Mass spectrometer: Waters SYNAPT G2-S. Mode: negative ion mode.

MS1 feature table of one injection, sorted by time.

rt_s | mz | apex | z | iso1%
387 | 468.952 | 7.4e2 | - | -
387 | 391.195 | 4.3e2 | - | -
387 | 390.191 | 3.0e2 | - | -
388 | 212.129 | 4.1e3 | - | -
388 | 389.218 | 1.0e3 | - | -
388 | 527.051 | 9.6e2 | - | -
388 | 388.180 | 8.6e2 | - | -
388 | 284.152 | 7.7e2 | - | -
388 | 299.187 | 5.8e2 | - | -
388 | 487.256 | 3.0e2 | - | -
389 | 413.218 | 5.4e3 | 1 | 20
389 | 427.198 | 3.5e3 | 1 | 25
389 | 411.203 | 2.0e3 | 1 | 17
389 | 309.134 | 8.6e2 | - | -
389 | 493.173 | 5.6e2 | - | -
389 | 431.196 | 4.7e2 | - | -
389 | 429.182 | 4.0e2 | - | -
389 | 216.910 | 3.9e2 | - | -
390 | 215.128 | 3.2e3 | - | -
390 | 345.150 | 2.4e3 | 1 | 26
390 | 487.308 | 2.1e3 | - | -
390 | 222.113 | 1.5e3 | - | -
390 | 255.160 | 1.3e3 | - | -
390 | 647.344 | 9.9e2 | - | -
390 | 543.046 | 3.8e2 | - | -
390 | 348.185 | 3.2e2 | - | -
390 | 282.171 | 3.1e2 | - | -
390 | 481.208 | 2.9e2 | - | -
391 | 295.156 | 1.0e3 | - | -
391 | 386.166 | 9.2e2 | - | -
391 | 243.034 | 8.3e2 | - | -
391 | 265.108 | 8.1e2 | - | -
391 | 313.166 | 7.2e2 | - | -
391 | 536.251 | 6.6e2 | - | -
391 | 297.042 | 4.6e2 | - | -
391 | 315.181 | 4.2e2 | - | -
393 | 467.193 | 5.0e3 | - | -
393 | 419.229 | 4.5e3 | 1 | 21
393 | 615.338 | 4.0e3 | - | -
393 | 351.010 | 2.0e3 | - | -
